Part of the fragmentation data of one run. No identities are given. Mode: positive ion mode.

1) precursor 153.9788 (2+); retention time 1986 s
<mz_array>68.9626 86.9731 88.9523 94.9673 109.9890 127.9996 130.9629 148.9735 153.9794 171.9893</mz_array>
<intensity_array>0.23 0.11 0.06 0.06 0.35 0.11 0.75 1.00 0.10 0.06</intensity_array>

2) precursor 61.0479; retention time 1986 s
<mz_array>61.0416 61.0479</mz_array>
<intensity_array>0.18 1.00</intensity_array>

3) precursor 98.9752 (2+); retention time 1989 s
<mz_array>56.9650 98.9753 116.9858</mz_array>
<intensity_array>1.00 0.47 0.45</intensity_array>

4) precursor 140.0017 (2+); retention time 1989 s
<mz_array>56.9650 98.9753 116.9718 116.9858 134.9964 153.0071</mz_array>
<intensity_array>0.14 1.00 0.19 0.88 0.52 0.06</intensity_array>

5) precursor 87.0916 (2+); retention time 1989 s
<mz_array>59.0493 59.0606 70.0651 72.9370 87.0916 90.9477</mz_array>
<intensity_array>0.03 0.04 0.61 0.03 1.00 0.03</intensity_array>

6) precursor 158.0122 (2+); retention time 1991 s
<mz_array>57.9350 93.9558 98.9753 116.9718 116.9858 131.9953 134.9585 134.9964 152.9691 170.9796</mz_array>
<intensity_array>0.07 0.07 0.46 1.00 0.36 0.08 0.09 0.19 0.38 0.05</intensity_array>

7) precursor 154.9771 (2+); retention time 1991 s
<mz_array>67.0543 69.9610 109.1012 113.9506 131.9613 149.9719 167.9823</mz_array>
<intensity_array>0.06 0.10 0.03 0.03 0.74 1.00 0.06</intensity_array>

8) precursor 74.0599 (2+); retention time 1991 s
<mz_array>56.0498 57.0338 74.0600</mz_array>
<intensity_array>0.16 0.28 1.00</intensity_array>

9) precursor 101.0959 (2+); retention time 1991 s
<mz_array>53.0025 55.0545 56.0498 57.0702 59.0494 59.0606 60.0446 72.0808 84.0444 119.0189</mz_array>
<intensity_array>0.07 0.36 0.09 1.00 0.07 0.44 0.10 0.05 0.04 0.25</intensity_array>

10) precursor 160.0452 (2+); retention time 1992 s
<mz_array>59.9305 95.9513 118.9673 119.0190 133.9908 136.9541 142.0349 154.9646 160.0454 178.0560</mz_array>
<intensity_array>0.09 0.07 1.00 0.11 0.09 0.10 0.28 0.39 0.44 0.10</intensity_array>

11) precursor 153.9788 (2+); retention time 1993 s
<mz_array>68.9626 70.9418 86.9731 88.9523 109.9890 127.9996 130.9629 148.9735 153.9794 171.9894</mz_array>
<intensity_array>0.23 0.07 0.11 0.06 0.30 0.08 0.73 1.00 0.11 0.08</intensity_array>

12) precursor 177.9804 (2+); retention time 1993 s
<mz_array>118.9673 133.9908 135.9701 136.9540 136.9779 153.9806 154.9646 159.9700 160.0453 177.9806</mz_array>
<intensity_array>1.00 0.32 0.75 0.11 0.09 0.39 0.49 0.13 0.09 0.52</intensity_array>

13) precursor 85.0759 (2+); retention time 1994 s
<mz_array>53.8816 57.0701 58.0654 66.7937 67.0543 67.5774 68.0495 70.9236 71.4325 85.0760</mz_array>
<intensity_array>0.02 0.04 0.19 0.02 0.10 0.02 0.27 0.02 0.02 1.00</intensity_array>

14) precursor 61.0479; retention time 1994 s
<mz_array>61.0416 61.0479</mz_array>
<intensity_array>0.19 1.00</intensity_array>

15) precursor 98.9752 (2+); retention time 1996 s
<mz_array>56.9650 98.9753 116.9858</mz_array>
<intensity_array>1.00 0.48 0.41</intensity_array>

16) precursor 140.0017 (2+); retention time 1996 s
<mz_array>56.9651 98.9753 116.9719 116.9859 134.9964 153.0069</mz_array>
<intensity_array>0.14 1.00 0.21 0.93 0.54 0.08</intensity_array>

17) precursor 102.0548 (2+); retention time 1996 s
<mz_array>56.0498 57.0701 58.0735 60.0446 74.0600 84.0444 102.0549</mz_array>
<intensity_array>1.00 0.07 0.06 0.10 0.05 0.32 0.25</intensity_array>

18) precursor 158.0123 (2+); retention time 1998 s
<mz_array>57.9350 93.9558 98.9753 116.9718 116.9858 131.9953 134.9585 134.9964 152.9691 170.9796</mz_array>
<intensity_array>0.07 0.07 0.48 1.00 0.37 0.09 0.10 0.19 0.36 0.05</intensity_array>

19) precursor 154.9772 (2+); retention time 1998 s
<mz_array>67.0543 69.9610 71.9402 109.1012 113.9505 131.9613 149.9719 154.9774 167.9824 172.9877</mz_array>
<intensity_array>0.08 0.12 0.03 0.04 0.03 0.76 1.00 0.03 0.07 0.04</intensity_array>

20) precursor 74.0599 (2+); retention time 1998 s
<mz_array>56.0497 57.0337 74.0600</mz_array>
<intensity_array>0.16 0.28 1.00</intensity_array>

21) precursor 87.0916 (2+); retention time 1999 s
<mz_array>53.0389 59.0494 59.0606 70.0652 72.9371 87.0916 90.9476</mz_array>
<intensity_array>0.02 0.03 0.04 0.53 0.03 1.00 0.03</intensity_array>

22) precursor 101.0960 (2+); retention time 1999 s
<mz_array>53.0025 55.0545 56.0498 57.0701 59.0494 59.0606 60.0446 72.0808 84.0443 119.0189</mz_array>
<intensity_array>0.08 0.32 0.08 1.00 0.07 0.46 0.09 0.05 0.05 0.27</intensity_array>

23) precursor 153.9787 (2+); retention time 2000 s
<mz_array>68.9625 70.9417 86.9730 88.9523 109.9890 127.9996 130.9628 148.9734 153.9794 171.9893</mz_array>
<intensity_array>0.25 0.06 0.10 0.06 0.32 0.11 0.71 1.00 0.12 0.08</intensity_array>

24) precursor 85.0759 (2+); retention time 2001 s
<mz_array>54.9006 57.0451 58.0654 67.0543 68.0495 76.2291 82.8475 85.0760 95.4936 96.6060</mz_array>
<intensity_array>0.02 0.02 0.13 0.12 0.31 0.02 0.02 1.00 0.02 0.02</intensity_array>

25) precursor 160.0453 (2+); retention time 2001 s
<mz_array>59.9304 95.9513 118.9673 119.0189 133.9907 136.9541 142.0349 154.9646 160.0454 178.0559</mz_array>
<intensity_array>0.08 0.06 1.00 0.12 0.10 0.10 0.25 0.41 0.40 0.11</intensity_array>

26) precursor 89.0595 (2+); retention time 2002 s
<mz_array>55.0546 58.0290 63.6530 70.1852 70.9578 71.0685 72.0444 72.0808 89.0597 96.6677</mz_array>
<intensity_array>0.04 0.18 0.02 0.02 0.04 0.03 0.12 0.12 1.00 0.03</intensity_array>

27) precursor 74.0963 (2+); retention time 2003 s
<mz_array>56.0498 57.0338 74.0964</mz_array>
<intensity_array>0.05 0.08 1.00</intensity_array>

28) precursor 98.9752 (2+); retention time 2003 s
<mz_array>56.9650 98.9753 116.9858</mz_array>
<intensity_array>1.00 0.49 0.44</intensity_array>

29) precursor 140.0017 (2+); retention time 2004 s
<mz_array>56.9651 57.9350 98.9753 116.9718 116.9858 134.9964 153.0069</mz_array>
<intensity_array>0.14 0.03 1.00 0.22 0.97 0.52 0.07</intensity_array>

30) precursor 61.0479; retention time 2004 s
<mz_array>61.0416 61.0479</mz_array>
<intensity_array>0.17 1.00</intensity_array>

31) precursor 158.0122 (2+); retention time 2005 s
<mz_array>57.9350 93.9559 98.9753 116.9719 116.9858 131.9954 134.9585 134.9964 152.9691 170.9797</mz_array>
<intensity_array>0.07 0.06 0.46 1.00 0.39 0.09 0.09 0.21 0.36 0.06</intensity_array>

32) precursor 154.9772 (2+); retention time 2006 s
<mz_array>67.0543 69.9610 109.1011 113.9506 131.9613 149.9719 154.9771 167.9824 172.9877</mz_array>
<intensity_array>0.07 0.11 0.04 0.03 0.78 1.00 0.03 0.07 0.04</intensity_array>

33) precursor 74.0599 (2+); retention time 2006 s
<mz_array>56.0498 57.0338 59.0368 74.0600</mz_array>
<intensity_array>0.15 0.31 0.02 1.00</intensity_array>

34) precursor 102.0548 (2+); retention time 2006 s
<mz_array>56.0498 57.0701 58.0735 60.0446 74.0600 84.0443 102.0549</mz_array>
<intensity_array>1.00 0.07 0.07 0.12 0.04 0.32 0.22</intensity_array>

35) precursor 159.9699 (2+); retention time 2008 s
<mz_array>59.9305 95.9513 118.9673 119.0189 133.9908 136.9541 142.0349 154.9646 172.9752 178.0560</mz_array>
<intensity_array>0.07 0.08 1.00 0.12 0.10 0.08 0.24 0.39 0.06 0.10</intensity_array>

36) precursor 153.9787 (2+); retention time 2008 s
<mz_array>68.9626 70.9418 86.9731 88.9523 109.9890 127.9996 130.9629 148.9735 153.9790 171.9894</mz_array>
<intensity_array>0.27 0.06 0.10 0.04 0.30 0.08 0.68 1.00 0.10 0.05</intensity_array>

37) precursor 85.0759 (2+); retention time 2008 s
<mz_array>56.0497 57.0702 58.0654 67.0543 68.0495 77.3238 81.7754 82.5758 85.0760 93.3430</mz_array>
<intensity_array>0.02 0.03 0.18 0.12 0.36 0.02 0.02 0.02 1.00 0.02</intensity_array>

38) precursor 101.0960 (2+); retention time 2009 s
<mz_array>53.0025 55.0545 56.0498 57.0701 59.0494 59.0606 60.0446 72.0807 83.0491 119.0189</mz_array>
<intensity_array>0.06 0.33 0.09 1.00 0.07 0.48 0.11 0.06 0.03 0.24</intensity_array>

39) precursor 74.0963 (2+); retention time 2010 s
<mz_array>56.0498 57.0338 74.0964</mz_array>
<intensity_array>0.05 0.09 1.00</intensity_array>

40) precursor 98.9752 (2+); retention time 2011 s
<mz_array>56.9650 98.9753 116.9858</mz_array>
<intensity_array>1.00 0.48 0.44</intensity_array>

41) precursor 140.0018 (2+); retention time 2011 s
<mz_array>56.9650 57.9350 98.9753 116.9719 116.9858 134.9964 153.0070</mz_array>
<intensity_array>0.15 0.03 1.00 0.21 0.92 0.56 0.05</intensity_array>

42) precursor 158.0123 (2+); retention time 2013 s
<mz_array>57.9350 93.9559 98.9753 116.9718 116.9858 131.9953 134.9585 134.9964 152.9691 170.9796</mz_array>
<intensity_array>0.07 0.06 0.47 1.00 0.39 0.10 0.10 0.21 0.40 0.06</intensity_array>

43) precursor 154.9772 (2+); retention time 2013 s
<mz_array>67.0543 69.9610 109.1012 131.9613 149.9719 154.9772 167.9824 172.9878</mz_array>
<intensity_array>0.08 0.12 0.04 0.82 1.00 0.03 0.06 0.04</intensity_array>

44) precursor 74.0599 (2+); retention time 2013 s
<mz_array>56.0498 57.0338 74.0600</mz_array>
<intensity_array>0.17 0.28 1.00</intensity_array>

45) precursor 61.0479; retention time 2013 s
<mz_array>61.0416 61.0479</mz_array>
<intensity_array>0.17 1.00</intensity_array>

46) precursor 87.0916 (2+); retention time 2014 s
<mz_array>53.0389 59.0493 59.0606 70.0652 72.9371 87.0916 90.9477</mz_array>
<intensity_array>0.02 0.02 0.03 0.55 0.03 1.00 0.03</intensity_array>

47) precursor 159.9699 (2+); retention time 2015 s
<mz_array>59.9304 95.9513 118.9673 119.0189 133.9908 136.9541 142.0349 154.9646 172.9752 178.0559</mz_array>
<intensity_array>0.07 0.07 1.00 0.11 0.09 0.09 0.24 0.40 0.07 0.12</intensity_array>

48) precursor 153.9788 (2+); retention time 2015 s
<mz_array>68.9626 70.9418 86.9731 94.9673 109.9890 127.9996 130.9629 148.9734 153.9793 171.9895</mz_array>
<intensity_array>0.24 0.07 0.12 0.06 0.34 0.10 0.79 1.00 0.12 0.07</intensity_array>

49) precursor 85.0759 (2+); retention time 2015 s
<mz_array>56.0498 57.0701 58.0654 67.0543 68.0495 69.0135 85.0760 91.5443 101.1241 103.6864</mz_array>
<intensity_array>0.02 0.02 0.17 0.13 0.38 0.02 1.00 0.02 0.02 0.02</intensity_array>

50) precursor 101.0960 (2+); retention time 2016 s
<mz_array>53.0025 55.0545 56.0498 57.0702 59.0494 59.0606 60.0446 72.0808 84.0443 119.0189</mz_array>
<intensity_array>0.07 0.31 0.10 1.00 0.08 0.46 0.13 0.06 0.03 0.25</intensity_array>

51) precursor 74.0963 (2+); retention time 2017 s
<mz_array>56.0497 57.0338 74.0964</mz_array>
<intensity_array>0.05 0.09 1.00</intensity_array>

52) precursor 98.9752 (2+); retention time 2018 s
<mz_array>56.9650 98.9753 116.9858</mz_array>
<intensity_array>1.00 0.49 0.42</intensity_array>

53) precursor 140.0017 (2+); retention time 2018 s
<mz_array>56.9650 98.9753 116.9719 116.9858 134.9964 153.0070</mz_array>
<intensity_array>0.15 1.00 0.21 0.91 0.54 0.08</intensity_array>

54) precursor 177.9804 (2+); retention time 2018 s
<mz_array>118.9673 133.9907 135.9701 136.9541 153.9806 154.9646 159.9700 160.0453 172.9752 177.9806</mz_array>
<intensity_array>1.00 0.29 0.69 0.13 0.35 0.47 0.12 0.11 0.07 0.44</intensity_array>

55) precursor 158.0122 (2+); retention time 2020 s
<mz_array>57.9350 93.9558 98.9753 116.9718 116.9858 131.9953 134.9585 134.9964 152.9691 170.9796</mz_array>
<intensity_array>0.08 0.08 0.48 1.00 0.41 0.09 0.09 0.21 0.39 0.05</intensity_array>

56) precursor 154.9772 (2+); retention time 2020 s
<mz_array>67.0543 69.9610 109.1012 113.9505 131.9613 149.9719 167.9824 172.9878</mz_array>
<intensity_array>0.08 0.11 0.04 0.03 0.82 1.00 0.08 0.03</intensity_array>

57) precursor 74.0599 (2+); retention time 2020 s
<mz_array>56.0498 57.0337 74.0600</mz_array>
<intensity_array>0.14 0.26 1.00</intensity_array>

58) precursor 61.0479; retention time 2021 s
<mz_array>61.0416 61.0479</mz_array>
<intensity_array>0.17 1.00</intensity_array>

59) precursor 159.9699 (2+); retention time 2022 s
<mz_array>59.9304 95.9513 118.9673 119.0189 133.9908 136.9540 142.0348 154.9645 172.9752 178.0559</mz_array>
<intensity_array>0.07 0.08 1.00 0.10 0.09 0.09 0.26 0.36 0.06 0.11</intensity_array>

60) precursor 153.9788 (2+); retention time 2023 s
<mz_array>68.9626 70.9418 86.9730 88.9523 109.9889 127.9996 130.9628 148.9734 153.9793 171.9892</mz_array>
<intensity_array>0.24 0.06 0.11 0.05 0.33 0.08 0.69 1.00 0.11 0.06</intensity_array>

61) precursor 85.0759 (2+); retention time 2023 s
<mz_array>54.0905 56.0497 57.0701 58.0654 65.0388 67.0543 68.0496 82.9421 85.0760 100.7714</mz_array>
<intensity_array>0.02 0.02 0.04 0.15 0.02 0.14 0.33 0.02 1.00 0.02</intensity_array>

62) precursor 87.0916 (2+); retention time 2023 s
<mz_array>59.0494 59.0606 70.0651 72.9371 87.0916 90.9476</mz_array>
<intensity_array>0.03 0.05 0.57 0.04 1.00 0.03</intensity_array>

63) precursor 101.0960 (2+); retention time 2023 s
<mz_array>53.0025 55.0545 56.0498 57.0701 59.0606 60.0446 72.0808 84.0443 119.0189</mz_array>
<intensity_array>0.07 0.30 0.08 1.00 0.44 0.10 0.06 0.03 0.23</intensity_array>

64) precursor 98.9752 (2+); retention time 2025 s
<mz_array>56.9650 98.9753 116.9858</mz_array>
<intensity_array>1.00 0.51 0.44</intensity_array>

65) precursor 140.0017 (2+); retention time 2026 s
<mz_array>56.9651 98.9753 116.9719 116.9858 134.9964 153.0070</mz_array>
<intensity_array>0.12 1.00 0.17 0.90 0.57 0.08</intensity_array>

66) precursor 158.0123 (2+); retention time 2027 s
<mz_array>57.9350 93.9559 98.9753 116.9719 116.9858 131.9954 134.9585 134.9964 152.9691 170.9797</mz_array>
<intensity_array>0.08 0.05 0.50 1.00 0.42 0.10 0.10 0.19 0.35 0.05</intensity_array>

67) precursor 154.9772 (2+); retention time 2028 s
<mz_array>67.0543 69.9610 109.1011 113.9507 131.9613 149.9719 154.9773 167.9825 172.9878</mz_array>
<intensity_array>0.08 0.11 0.06 0.03 0.80 1.00 0.03 0.07 0.03</intensity_array>

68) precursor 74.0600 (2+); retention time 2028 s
<mz_array>56.0498 57.0338 74.0600</mz_array>
<intensity_array>0.15 0.29 1.00</intensity_array>

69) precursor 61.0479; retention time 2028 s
<mz_array>61.0416 61.0479</mz_array>
<intensity_array>0.18 1.00</intensity_array>

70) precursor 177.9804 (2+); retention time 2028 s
<mz_array>118.9674 133.9908 135.9702 136.9540 153.9807 154.9646 159.9701 160.0455 172.9754 177.9807</mz_array>
<intensity_array>1.00 0.33 0.69 0.15 0.39 0.44 0.13 0.10 0.09 0.53</intensity_array>

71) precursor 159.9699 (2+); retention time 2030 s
<mz_array>59.9305 95.9513 118.9673 119.0189 133.9908 136.9541 142.0349 154.9646 172.9753 178.0560</mz_array>
<intensity_array>0.08 0.07 1.00 0.13 0.10 0.09 0.24 0.39 0.07 0.12</intensity_array>

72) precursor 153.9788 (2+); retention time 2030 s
<mz_array>68.9626 70.9418 86.9731 94.9674 109.9890 127.9997 130.9630 148.9735 153.9794 171.9896</mz_array>
<intensity_array>0.23 0.06 0.11 0.07 0.31 0.09 0.72 1.00 0.10 0.07</intensity_array>

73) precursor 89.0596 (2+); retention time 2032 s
<mz_array>54.2376 58.0289 65.2503 67.9062 70.9576 71.0685 72.0444 72.0807 83.0812 89.0596</mz_array>
<intensity_array>0.03 0.18 0.03 0.03 0.03 0.04 0.18 0.06 0.03 1.00</intensity_array>

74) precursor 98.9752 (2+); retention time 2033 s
<mz_array>56.9650 98.9753 116.9858</mz_array>
<intensity_array>1.00 0.47 0.41</intensity_array>

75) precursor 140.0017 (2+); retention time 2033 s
<mz_array>56.9650 98.9753 116.9719 116.9858 134.9964 153.0069</mz_array>
<intensity_array>0.15 1.00 0.20 0.97 0.55 0.10</intensity_array>

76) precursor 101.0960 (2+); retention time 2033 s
<mz_array>53.0025 55.0545 56.0498 57.0701 59.0494 59.0606 60.0446 72.0808 84.0443 119.0189</mz_array>
<intensity_array>0.08 0.33 0.09 1.00 0.08 0.53 0.12 0.04 0.04 0.24</intensity_array>

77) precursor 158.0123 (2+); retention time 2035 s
<mz_array>57.9350 75.9453 93.9559 98.9753 116.9719 116.9858 131.9954 134.9585 134.9964 152.9691</mz_array>
<intensity_array>0.07 0.05 0.06 0.47 1.00 0.40 0.09 0.10 0.22 0.37</intensity_array>

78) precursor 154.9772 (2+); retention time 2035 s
<mz_array>67.0544 69.9610 109.1012 113.9505 131.9613 149.9719 154.9772 167.9825</mz_array>
<intensity_array>0.08 0.10 0.03 0.05 0.74 1.00 0.03 0.08</intensity_array>

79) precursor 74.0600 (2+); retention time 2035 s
<mz_array>56.0498 57.0338 74.0600</mz_array>
<intensity_array>0.17 0.29 1.00</intensity_array>

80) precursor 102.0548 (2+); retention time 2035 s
<mz_array>56.0498 57.0702 58.0735 60.0446 74.0600 84.0444 102.0549</mz_array>
<intensity_array>1.00 0.07 0.05 0.10 0.05 0.34 0.21</intensity_array>

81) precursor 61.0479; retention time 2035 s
<mz_array>61.0417 61.0480</mz_array>
<intensity_array>0.17 1.00</intensity_array>

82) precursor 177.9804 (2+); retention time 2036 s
<mz_array>118.9674 133.9908 135.9701 136.9540 136.9779 153.9806 154.9646 159.9699 160.0455 177.9806</mz_array>
<intensity_array>1.00 0.30 0.61 0.11 0.07 0.41 0.50 0.13 0.10 0.51</intensity_array>

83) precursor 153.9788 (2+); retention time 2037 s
<mz_array>68.9626 86.9731 88.9523 94.9674 109.9890 127.9996 130.9629 148.9735 153.9793 171.9894</mz_array>
<intensity_array>0.26 0.11 0.06 0.07 0.36 0.10 0.69 1.00 0.10 0.06</intensity_array>

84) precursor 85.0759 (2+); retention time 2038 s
<mz_array>53.1631 53.2235 55.9468 56.0497 57.0701 58.0653 67.0543 68.0496 72.0485 85.0760</mz_array>
<intensity_array>0.02 0.01 0.02 0.04 0.04 0.12 0.12 0.36 0.02 1.00</intensity_array>

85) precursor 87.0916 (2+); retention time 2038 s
<mz_array>59.0494 59.0606 70.0652 72.9371 87.0916 90.9476</mz_array>
<intensity_array>0.02 0.04 0.57 0.04 1.00 0.03</intensity_array>

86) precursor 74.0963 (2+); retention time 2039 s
<mz_array>56.0498 57.0338 74.0964</mz_array>
<intensity_array>0.05 0.08 1.00</intensity_array>

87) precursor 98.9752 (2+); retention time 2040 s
<mz_array>56.9650 98.9753 116.9858</mz_array>
<intensity_array>1.00 0.49 0.42</intensity_array>

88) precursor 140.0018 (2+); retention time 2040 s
<mz_array>56.9651 98.9753 116.9719 116.9859 134.9965 153.0070</mz_array>
<intensity_array>0.15 1.00 0.18 0.92 0.53 0.07</intensity_array>

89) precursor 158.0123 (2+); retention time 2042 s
<mz_array>57.9350 93.9558 98.9753 116.9718 116.9858 131.9953 134.9585 134.9964 152.9690 170.9797</mz_array>
<intensity_array>0.08 0.06 0.51 1.00 0.39 0.09 0.09 0.21 0.38 0.06</intensity_array>

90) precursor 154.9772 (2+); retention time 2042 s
<mz_array>67.0543 69.9610 109.1011 113.9505 131.9613 149.9719 154.9772 167.9825</mz_array>
<intensity_array>0.09 0.09 0.04 0.03 0.80 1.00 0.03 0.06</intensity_array>

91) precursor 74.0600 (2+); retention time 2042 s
<mz_array>56.0498 57.0338 74.0600</mz_array>
<intensity_array>0.19 0.33 1.00</intensity_array>

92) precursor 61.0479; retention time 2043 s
<mz_array>61.0416 61.0479</mz_array>
<intensity_array>0.17 1.00</intensity_array>

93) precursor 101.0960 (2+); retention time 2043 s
<mz_array>53.0025 55.0545 56.0498 57.0701 59.0494 59.0606 60.0446 72.0808 84.0443 119.0189</mz_array>
<intensity_array>0.08 0.31 0.09 1.00 0.07 0.41 0.10 0.05 0.03 0.21</intensity_array>

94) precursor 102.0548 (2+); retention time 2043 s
<mz_array>56.0498 57.0702 58.0734 60.0446 74.0600 84.0444 102.0549</mz_array>
<intensity_array>1.00 0.06 0.05 0.10 0.05 0.33 0.21</intensity_array>

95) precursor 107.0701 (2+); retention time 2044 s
<mz_array>63.0443 72.6503 79.0542 89.0597 91.0541 107.0703</mz_array>
<intensity_array>0.06 0.03 0.14 1.00 0.04 0.04</intensity_array>

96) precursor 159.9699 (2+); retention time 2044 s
<mz_array>59.9304 95.9513 118.9673 119.0189 133.9908 136.9541 142.0349 154.9646 172.9751 178.0560</mz_array>
<intensity_array>0.07 0.07 1.00 0.10 0.09 0.09 0.24 0.41 0.07 0.10</intensity_array>

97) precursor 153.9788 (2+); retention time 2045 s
<mz_array>68.9626 86.9731 88.9522 94.9673 109.9890 127.9996 130.9629 148.9735 153.9793 171.9895</mz_array>
<intensity_array>0.24 0.11 0.06 0.06 0.33 0.09 0.79 1.00 0.12 0.07</intensity_array>

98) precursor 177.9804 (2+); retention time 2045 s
<mz_array>118.9673 133.9908 135.9701 136.9540 136.9778 153.9806 154.9646 159.9700 160.0455 177.9806</mz_array>
<intensity_array>1.00 0.29 0.66 0.11 0.09 0.40 0.49 0.13 0.07 0.50</intensity_array>

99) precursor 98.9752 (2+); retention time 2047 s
<mz_array>56.9650 98.9753 116.9858</mz_array>
<intensity_array>1.00 0.53 0.44</intensity_array>

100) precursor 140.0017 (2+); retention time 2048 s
<mz_array>56.9650 98.9753 116.9719 116.9859 134.9965 153.0070</mz_array>
<intensity_array>0.12 1.00 0.17 0.87 0.53 0.06</intensity_array>

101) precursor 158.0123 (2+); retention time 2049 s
<mz_array>57.9350 93.9558 98.9753 116.9718 116.9857 131.9953 134.9585 134.9964 152.9690 170.9796</mz_array>
<intensity_array>0.07 0.06 0.49 1.00 0.41 0.08 0.09 0.22 0.37 0.05</intensity_array>

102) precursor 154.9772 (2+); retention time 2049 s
<mz_array>67.0543 69.9610 109.1012 113.9506 131.9613 149.9719 154.9772 167.9825 172.9878</mz_array>
<intensity_array>0.06 0.11 0.04 0.04 0.77 1.00 0.03 0.06 0.03</intensity_array>

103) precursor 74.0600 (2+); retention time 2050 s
<mz_array>56.0498 57.0338 74.0600</mz_array>
<intensity_array>0.14 0.31 1.00</intensity_array>

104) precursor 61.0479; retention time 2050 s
<mz_array>61.0417 61.0480</mz_array>
<intensity_array>0.16 1.00</intensity_array>

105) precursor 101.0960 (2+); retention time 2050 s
<mz_array>53.0026 55.0545 56.0498 57.0702 59.0494 59.0606 60.0446 72.0808 84.0444 119.0189</mz_array>
<intensity_array>0.07 0.31 0.08 1.00 0.07 0.44 0.10 0.05 0.04 0.19</intensity_array>

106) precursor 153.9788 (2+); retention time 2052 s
<mz_array>68.9626 70.9418 86.9731 94.9674 109.9890 127.9996 130.9630 148.9735 153.9796 171.9894</mz_array>
<intensity_array>0.25 0.05 0.10 0.06 0.34 0.12 0.70 1.00 0.12 0.06</intensity_array>

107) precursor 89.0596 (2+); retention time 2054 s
<mz_array>51.8116 55.0545 58.0290 71.0685 72.0444 72.0808 89.0597 97.4834 98.0035 104.6852</mz_array>
<intensity_array>0.02 0.02 0.22 0.05 0.12 0.06 1.00 0.02 0.02 0.03</intensity_array>

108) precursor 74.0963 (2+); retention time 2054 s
<mz_array>56.0498 57.0338 59.0368 74.0964</mz_array>
<intensity_array>0.04 0.08 0.01 1.00</intensity_array>

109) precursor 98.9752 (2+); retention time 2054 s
<mz_array>56.9650 98.9753 116.9858</mz_array>
<intensity_array>1.00 0.47 0.44</intensity_array>

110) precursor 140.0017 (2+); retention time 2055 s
<mz_array>56.9650 98.9753 116.9719 116.9858 134.9964 153.0071</mz_array>
<intensity_array>0.14 1.00 0.20 0.89 0.54 0.06</intensity_array>

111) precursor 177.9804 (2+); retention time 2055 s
<mz_array>118.9673 133.9908 135.9701 136.9541 153.9805 154.9646 159.9700 160.0454 172.9753 177.9806</mz_array>
<intensity_array>1.00 0.34 0.77 0.13 0.37 0.51 0.15 0.09 0.09 0.48</intensity_array>

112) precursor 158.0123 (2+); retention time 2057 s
<mz_array>57.9350 93.9559 98.9753 116.9718 116.9858 131.9953 134.9585 134.9964 152.9691 170.9797</mz_array>
<intensity_array>0.08 0.07 0.47 1.00 0.40 0.10 0.09 0.22 0.37 0.06</intensity_array>

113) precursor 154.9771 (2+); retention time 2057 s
<mz_array>67.0543 69.9610 109.1011 131.9613 149.9719 154.9772 167.9825 172.9879</mz_array>
<intensity_array>0.08 0.12 0.04 0.81 1.00 0.03 0.07 0.04</intensity_array>

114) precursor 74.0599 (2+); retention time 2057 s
<mz_array>56.0497 57.0337 74.0600</mz_array>
<intensity_array>0.16 0.34 1.00</intensity_array>

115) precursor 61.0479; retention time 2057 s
<mz_array>61.0416 61.0479</mz_array>
<intensity_array>0.18 1.00</intensity_array>

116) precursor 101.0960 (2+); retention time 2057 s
<mz_array>53.0025 55.0545 56.0498 57.0701 59.0494 59.0606 60.0446 72.0807 84.0443 119.0189</mz_array>
<intensity_array>0.06 0.32 0.09 1.00 0.07 0.46 0.10 0.06 0.03 0.19</intensity_array>

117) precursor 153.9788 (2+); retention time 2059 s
<mz_array>68.9626 70.9418 86.9731 88.9523 109.9890 127.9996 130.9629 148.9734 153.9794 171.9893</mz_array>
<intensity_array>0.25 0.07 0.12 0.05 0.33 0.11 0.74 1.00 0.11 0.06</intensity_array>

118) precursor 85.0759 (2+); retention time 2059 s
<mz_array>51.6687 57.0701 58.0654 63.0379 64.7486 65.0387 67.0543 68.0496 80.3404 85.0760</mz_array>
<intensity_array>0.02 0.04 0.15 0.02 0.02 0.03 0.14 0.33 0.02 1.00</intensity_array>

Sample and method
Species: Mus musculus
Acquired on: Thermo Exactive Plus Orbitrap
Time: 9 h
Genotype: wild type
Treatment: cystine starvation plus LPS
Material: bone marrow-derived macrophages
Method: HILIC, positive mode
Sample: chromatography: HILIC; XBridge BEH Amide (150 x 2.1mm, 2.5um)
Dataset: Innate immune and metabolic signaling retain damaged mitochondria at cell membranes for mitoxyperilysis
